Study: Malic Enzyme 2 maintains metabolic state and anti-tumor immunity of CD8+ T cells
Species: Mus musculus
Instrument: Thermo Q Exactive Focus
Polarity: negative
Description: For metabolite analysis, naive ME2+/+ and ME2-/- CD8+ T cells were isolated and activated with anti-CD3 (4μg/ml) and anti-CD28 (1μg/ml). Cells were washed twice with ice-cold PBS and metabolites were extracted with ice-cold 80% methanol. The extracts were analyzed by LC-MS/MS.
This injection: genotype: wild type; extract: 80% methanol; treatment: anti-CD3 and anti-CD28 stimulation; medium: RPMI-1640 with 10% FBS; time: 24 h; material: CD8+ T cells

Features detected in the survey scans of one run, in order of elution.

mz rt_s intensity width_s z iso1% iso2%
895.957 898 4.9e5 9 - - -
645.477 899 2.1e6 25 - - -
225.025 899 1.8e6 40 - - -
592.075 899 1.8e6 8 - - -
428.069 899 1.7e6 8 - - -
673.994 899 1.7e6 19 - - -
387.042 899 1.5e6 17 - - -
485.004 899 1.5e6 7 - - -
575.496 899 1.0e6 30 - - -
715.496 899 9.1e5 19 - - -
645.979 899 7.6e5 15 - - -
780.463 899 7.0e5 25 - - -
171.103 899 6.7e5 21 - - -
866.034 899 6.5e5 30 - - -
768.482 900 1.8e6 26 2 58 -
168.043 900 1.6e6 9 - - -
678.969 900 1.2e6 15 - - -
627.020 900 1.1e6 23 - - -
223.013 900 9.5e5 22 - - -
141.003 900 9.2e5 14 - - -
961.969 900 7.5e5 24 - - -
756.082 900 6.7e5 14 - - -
650.492 900 5.8e5 7 - - -
539.023 900 5.5e5 25 - - -
749.490 900 4.8e5 7 - - -
797.500 901 2.1e6 10 - - -
510.072 901 1.8e6 10 - - -
888.992 901 1.5e6 39 - - -
242.080 901 1.1e6 13 - - -
913.542 901 9.4e5 6 - - -
674.078 901 9.2e5 11 - - -
269.249 901 5.9e5 7 - - -
331.000 902 2.2e6 48 - - -
920.004 902 1.9e6 31 2 64 -
381.010 902 1.7e6 40 - - -
756.499 902 1.4e6 34 - - -
756.543 902 7.8e5 11 - - -
76.256 902 6.2e5 24 - - -
883.977 902 6.0e5 22 - - -
160.962 902 4.6e5 7 - - -
